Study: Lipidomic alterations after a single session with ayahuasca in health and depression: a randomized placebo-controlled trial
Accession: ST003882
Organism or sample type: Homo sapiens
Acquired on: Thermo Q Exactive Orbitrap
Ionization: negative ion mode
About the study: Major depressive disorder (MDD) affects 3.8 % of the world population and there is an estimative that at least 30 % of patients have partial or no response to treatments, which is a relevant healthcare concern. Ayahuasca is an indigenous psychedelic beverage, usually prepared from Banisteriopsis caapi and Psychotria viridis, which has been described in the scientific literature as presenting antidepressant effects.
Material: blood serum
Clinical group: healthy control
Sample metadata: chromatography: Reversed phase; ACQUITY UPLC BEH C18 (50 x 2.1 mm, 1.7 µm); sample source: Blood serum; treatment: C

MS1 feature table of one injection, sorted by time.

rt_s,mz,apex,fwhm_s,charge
3,175.9536,9.7e4,11,-
6,208.9449,2.6e5,11,-
6,117.0193,1.1e5,21,-
6,455.9109,9.0e4,12,-
6,454.9813,7.9e4,6,-
6,330.8418,1.0e5,5,-
6,215.1650,8.1e4,11,-
6,467.2866,7.1e4,8,-
7,128.0353,9.2e4,15,-
7,203.0194,8.5e4,10,-
8,591.1419,1.0e5,8,-
8,325.3110,1.0e5,3,-
8,465.4313,8.3e4,4,-
8,339.3265,9.0e4,4,-
8,426.0533,8.3e4,4,-
9,340.9305,3.8e5,4,-
9,216.9093,2.2e5,6,-
9,189.0405,2.1e5,15,-
9,504.8574,1.3e5,9,-
9,127.8973,1.2e5,36,-
9,262.9531,1.1e5,4,-
9,285.2073,9.3e4,15,-
9,115.0036,8.8e4,14,-
9,275.0774,8.3e4,7,-
9,251.1482,8.0e4,4,-
9,196.9761,7.7e4,4,-
10,418.9077,1.6e5,7,-
10,172.9652,1.0e5,5,-
10,143.0349,7.4e4,16,-
10,139.0230,7.3e4,8,-
11,125.8999,2.1e5,5,-
11,191.0196,2.0e5,7,-
11,154.9186,9.3e4,6,-
11,116.9345,9.1e4,7,-
11,173.8287,8.2e4,5,-
11,271.9251,7.4e4,5,-
11,412.8404,1.3e5,9,-
11,225.7961,1.0e5,9,-
12,223.7982,1.7e5,17,-
12,113.0244,7.9e4,4,-
13,208.9242,2.1e5,15,-
13,271.2281,9.5e4,29,-
13,311.2954,9.1e4,16,-
13,431.2286,7.8e4,8,-
13,632.7714,6.9e4,9,-
14,212.8346,1.4e5,12,-
14,127.0764,9.3e4,17,-
14,209.0154,8.7e4,14,-
15,125.9000,2.1e5,13,-
15,334.8634,1.1e5,14,-
15,136.8916,1.0e5,11,-
15,766.6896,8.1e4,8,-
16,272.8953,9.2e4,19,-
16,208.9205,8.5e4,7,-
16,131.0349,7.1e4,17,-
16,214.8327,1.2e5,28,-
16,413.8236,8.5e4,25,-
17,172.9500,1.3e5,15,-
17,251.1482,8.7e4,5,-
17,147.9466,8.6e4,28,-
17,374.8622,7.9e4,6,-
17,240.0590,7.8e4,12,-
17,118.0411,7.1e4,25,-
18,387.2023,9.5e4,11,-
19,520.8436,4.7e5,19,1
19,136.9358,1.3e5,5,-
19,195.9058,1.3e5,18,-
19,370.9227,1.0e5,29,-
19,389.1812,8.5e4,9,-
19,410.8172,8.1e4,19,-
19,407.9359,7.3e4,6,-
19,272.8834,2.3e5,18,-
19,502.8334,2.1e5,13,-
19,427.8522,1.0e5,12,-
19,294.8958,9.6e4,13,-
19,316.8860,9.5e4,13,-
19,253.1444,9.4e4,17,-
19,600.8182,9.1e4,14,-
19,122.0329,7.9e4,17,-
20,552.7661,1.2e5,16,-
20,298.9660,7.9e4,28,-
20,364.8767,7.4e4,9,-
21,490.8511,2.8e5,14,-
21,522.8406,2.7e5,16,1
21,315.9351,1.0e5,17,-
21,403.1966,8.3e4,5,-
21,299.1137,7.9e4,6,-
21,353.9486,7.7e4,12,-
21,690.7098,7.4e4,13,-
22,414.8708,4.0e5,19,1
22,358.9516,2.9e5,19,-
22,598.8210,1.4e5,16,1
22,504.8305,1.1e5,14,-
22,243.0872,8.3e4,11,-
22,113.0244,7.5e4,7,-
22,357.1918,7.5e4,24,-
22,379.0546,7.5e4,6,-
22,347.8782,4.3e5,20,-
22,426.8527,3.0e5,21,-
22,350.8500,1.0e5,28,-
22,169.1234,7.1e4,4,-
23,388.8794,7.5e4,16,-
24,406.9361,3.6e5,20,-
24,450.8432,1.6e5,19,-
24,632.7712,7.5e4,7,-
24,175.9541,7.3e4,9,-
24,237.9502,2.3e5,18,-
24,413.8734,1.9e5,14,-
24,275.9712,1.2e5,26,-
24,316.9253,1.1e5,26,-
24,766.6899,9.6e4,10,-
24,296.9198,8.9e4,21,-
24,818.5825,7.0e4,14,-
25,330.9558,3.7e5,27,-
25,568.8285,1.1e5,15,-
25,436.8584,1.0e5,27,-
25,573.8045,9.1e4,28,-
25,213.1132,8.3e4,9,-
25,548.8625,7.3e4,9,-
26,432.8319,2.4e5,25,-
26,376.9440,2.1e5,14,-
26,492.8485,1.4e5,19,-
26,394.8632,1.3e5,15,-
26,350.8723,1.2e5,16,-
26,491.8511,7.3e4,10,-
27,628.7463,2.9e5,22,-
27,236.9531,2.7e5,21,1
27,125.9001,1.8e5,9,-
27,490.8013,1.5e5,20,-
27,630.7437,1.3e5,22,-
27,378.9405,9.4e4,11,-
27,414.8215,9.1e4,20,-
27,353.8567,7.7e4,17,-
27,251.1482,7.0e4,3,-
27,512.8384,2.1e5,21,-
27,470.8846,2.1e5,11,-
28,547.8629,2.4e5,13,-
28,572.8052,2.4e5,28,-
28,471.8819,1.4e5,12,-
28,360.9484,1.2e5,25,-
28,408.9330,1.2e5,23,-
28,550.8597,9.9e4,22,-
28,689.7123,9.6e4,16,-
28,454.9809,7.0e4,7,-
29,451.8750,2.0e5,14,-
29,433.9552,1.8e5,14,-
29,470.8282,9.5e4,23,-
29,230.9347,1.0e5,15,-
29,610.7894,1.0e5,26,-
30,393.9041,4.0e5,14,1
30,125.8999,1.7e5,12,-
31,529.8520,1.2e5,9,-
31,141.0111,8.6e4,5,-
31,453.8717,7.3e4,17,-
32,625.8400,1.0e5,11,-
32,216.0087,7.1e4,19,-
32,434.9540,6.9e4,8,-
32,188.8975,2.2e5,18,-
32,494.8279,1.4e5,29,-
33,190.8945,1.8e5,16,-
33,218.9633,9.0e4,30,-
33,343.1760,7.5e4,20,-
34,452.8728,1.1e5,23,-
34,314.8733,9.1e4,20,-
34,489.2477,8.7e4,21,-
34,546.2592,1.7e5,14,1
34,385.9705,1.6e5,16,-
34,458.0099,1.4e5,13,-
34,141.0108,1.1e5,4,-
34,339.2901,7.5e4,20,-
36,278.0006,4.0e5,18,-
36,307.9931,3.4e5,17,-
36,332.8839,1.3e5,24,-
36,172.9501,1.1e5,15,-
36,225.7958,8.2e4,20,-
36,357.9747,7.6e4,19,-
37,130.9922,2.3e5,12,-
37,356.9766,1.3e5,19,-
37,240.0592,7.6e4,12,-
38,387.2023,7.1e4,21,-
39,534.8205,8.0e4,11,-
40,376.8913,1.1e5,15,-
40,654.8080,9.4e4,21,-
40,209.9690,3.6e5,12,-
40,224.0619,1.9e5,4,-
40,452.0722,1.2e5,12,-
40,254.9066,8.2e4,14,-
40,396.8761,7.0e4,9,-
41,125.9001,1.4e5,12,-
41,302.0104,1.2e5,4,-
41,172.9510,9.6e4,13,-
42,474.8539,1.9e5,12,-
42,148.9701,1.5e5,6,-
42,255.9604,1.2e5,12,-
42,256.9579,1.0e5,18,-
42,147.9630,8.5e4,7,-
42,297.0079,7.4e4,11,-
43,121.9441,4.4e5,11,-
43,336.9641,2.3e5,7,-
43,396.9307,2.3e5,10,-
43,414.8868,2.2e5,13,-
43,418.9128,1.2e5,4,-
43,405.2857,1.1e5,33,-
43,143.9914,9.7e4,8,-
43,442.8663,4.5e5,3,-
43,171.9811,4.1e5,2,-
43,141.0111,2.7e5,9,-
43,519.2400,1.6e5,10,-
43,122.0329,7.6e4,17,-
43,521.2370,7.4e4,12,-
44,195.0034,1.7e5,2,-
44,285.2071,1.0e5,26,-
44,315.1810,7.8e4,15,-
45,169.8338,4.1e5,5,-
45,165.0053,3.8e5,6,-
45,167.8366,3.8e5,5,-
45,254.8823,3.8e5,3,-
45,252.8840,3.6e5,4,-
45,181.0003,3.0e5,4,-
45,425.0532,2.5e5,6,1
45,226.0179,2.3e5,5,-
45,266.8040,2.2e5,4,-
45,194.9276,2.1e5,4,-
45,171.8315,2.0e5,4,-
45,170.8331,1.8e5,3,-
45,140.9864,1.8e5,6,-
45,144.9620,1.6e5,4,-
45,468.6906,1.3e5,4,-
45,330.8610,1.3e5,3,-
45,168.8362,1.2e5,3,-
45,332.8592,1.2e5,4,-
45,296.8497,1.2e5,3,-
45,323.0209,1.1e5,3,-
45,238.8913,1.1e5,4,-
45,328.7566,9.9e4,3,-
45,443.2426,8.9e4,4,-
45,387.1659,8.6e4,6,-
45,341.1603,7.6e4,6,-
45,216.9094,4.7e5,4,-
45,156.9157,4.1e5,4,-
45,174.9373,3.6e5,3,-
45,136.8631,3.5e5,5,-
45,192.9586,3.5e5,5,-
45,245.0487,3.4e5,4,-
45,173.0454,3.2e5,4,-
45,115.0037,3.0e5,4,-
45,245.1028,2.9e5,4,-
45,189.0405,2.9e5,4,-
45,150.8866,2.8e5,4,-
45,292.8180,2.6e5,4,-
45,437.1449,2.6e5,3,-
45,352.7734,2.4e5,4,-
45,147.0299,2.3e5,5,-
45,260.8732,2.3e5,5,-
45,133.9917,2.1e5,4,-
45,212.8774,2.1e5,3,-
45,318.8318,2.1e5,5,-
45,243.0873,2.0e5,5,-
45,129.0194,2.0e5,6,-
45,135.8948,1.9e5,4,-
45,201.0769,1.8e5,10,-
45,202.9971,1.8e5,5,-
45,257.1031,1.8e5,6,-
45,214.8744,1.7e5,3,-
45,376.7904,1.6e5,4,-
45,410.7318,1.5e5,4,-
45,131.0350,1.4e5,7,-
45,227.0925,1.2e5,5,-
45,219.0874,1.2e5,5,-
45,191.0197,1.2e5,3,-
45,385.1501,1.2e5,3,-
45,259.0824,1.2e5,5,-
45,345.1554,1.1e5,8,-
45,245.0665,1.1e5,5,-
45,494.7048,9.9e4,3,-
45,229.0717,9.5e4,3,-
45,242.0128,9.2e4,3,-
45,275.0562,9.1e4,4,-
45,312.9722,9.0e4,3,-
45,183.0159,8.5e4,4,-
45,257.1759,8.4e4,12,-
45,152.9863,8.3e4,3,-
45,199.0112,8.2e4,4,-
45,126.9872,7.6e4,4,-
45,175.0248,7.4e4,3,-
45,272.7950,7.0e4,3,-
46,201.1132,4.7e5,6,-
46,176.9006,4.6e5,5,-
46,268.8010,3.9e5,4,-
46,188.0353,3.8e5,5,-
46,255.0875,3.7e5,4,-
46,165.0192,3.5e5,5,-
46,236.8562,3.5e5,4,-
46,132.9543,3.1e5,4,-
46,152.8837,2.8e5,4,-
46,279.9179,2.8e5,4,-
46,294.8150,2.7e5,4,-
46,215.0924,2.6e5,7,-
46,173.0818,2.3e5,5,-
46,270.7980,2.0e5,4,-
46,231.0872,1.8e5,4,-
46,281.9736,1.7e5,7,-
46,575.2707,1.5e5,5,-
46,378.7871,1.4e5,3,-
46,273.0981,1.3e5,7,-
46,194.9555,1.2e5,4,-
46,229.1080,1.1e5,9,-
46,287.1137,1.1e5,6,-
46,289.1292,1.1e5,4,-
46,357.0076,1.0e5,5,-
46,217.0717,1.0e5,4,-
46,253.1444,9.9e4,12,-
46,354.7704,9.3e4,4,-
46,229.1444,9.3e4,35,-
46,562.9967,8.9e4,4,-
46,143.0349,7.6e4,7,-
47,256.9194,4.3e5,5,-
47,369.1741,3.3e5,5,1
47,182.0320,2.9e5,4,-
47,397.2052,2.3e5,4,-
47,178.8977,1.7e5,5,-
47,273.1345,1.6e5,6,-
47,198.9755,1.4e5,5,-
47,203.0926,1.2e5,6,-
47,351.1216,1.1e5,4,-
47,199.0070,9.1e4,4,-
47,301.1292,9.1e4,33,-
47,303.1083,7.2e4,4,-
47,375.1661,6.9e4,44,-
48,444.8636,4.4e5,3,-
48,290.9059,4.3e5,4,-
48,315.1449,4.2e5,6,-
48,267.1237,3.0e5,4,-
48,171.0663,2.8e5,4,-
48,181.0505,2.4e5,4,-
48,445.2079,2.3e5,4,-
48,269.9012,1.8e5,4,-
48,372.8649,1.6e5,3,-
48,259.1185,1.6e5,7,-
48,258.9037,1.5e5,6,-
48,230.9164,1.4e5,9,-
48,372.8863,1.1e5,11,-
48,235.9208,1.1e5,8,-
48,290.8833,1.0e5,12,-
48,139.0765,9.9e4,19,-
48,136.9359,9.4e4,15,-
48,167.0712,7.8e4,14,-
48,255.1238,7.8e4,30,-
48,303.1447,7.4e4,17,-
48,236.9922,7.3e4,4,-
48,341.1963,6.9e4,12,-
48,141.0109,4.7e5,7,-
48,282.9481,3.0e5,5,-
48,330.9557,2.7e5,4,-
48,380.0325,2.3e5,64,-
48,251.9986,1.9e5,3,-
48,117.0194,1.8e5,6,-
48,137.0357,1.1e5,4,-
48,362.9818,9.0e4,9,-
48,213.1133,7.0e4,36,-
49,185.0819,4.2e5,6,-
49,140.9130,1.8e5,7,-
49,142.9098,1.3e5,8,-
49,159.1025,1.1e5,15,-
50,117.0558,3.1e5,8,-
50,140.9716,2.0e5,8,-
50,209.0818,1.4e5,4,-
50,378.0583,8.3e4,47,-
51,291.0076,2.0e5,28,-
51,181.0094,1.3e5,24,-
51,146.9600,1.2e5,6,-
51,498.9302,1.1e5,3,-
51,398.9271,7.1e4,9,-
51,149.0607,1.4e5,8,-
51,297.0079,1.3e5,33,-
51,230.0281,1.0e5,7,-
51,373.0103,8.0e4,32,-
51,203.0232,7.1e4,18,-
52,146.0458,4.1e5,6,-
52,209.9689,3.9e5,8,-
52,311.1401,2.5e5,4,-
52,309.1706,1.8e5,4,-
52,146.9718,1.4e5,9,-
52,228.1603,9.4e4,5,-
52,190.8946,9.2e4,8,-
52,319.0336,9.0e4,26,-
52,572.8046,8.8e4,6,-
52,163.0764,7.9e4,29,-
53,236.1053,4.3e5,4,-
53,449.1498,2.4e5,5,-
53,378.1533,2.1e5,4,-
53,215.1288,1.9e5,7,-
53,478.9337,1.8e5,32,-
53,165.0920,1.4e5,4,-
53,125.9000,1.3e5,12,-
53,103.0401,1.3e5,8,-
53,457.1817,1.0e5,3,-
53,447.1343,9.9e4,4,-
53,269.1314,3.7e5,4,-
53,221.1545,3.1e5,4,-
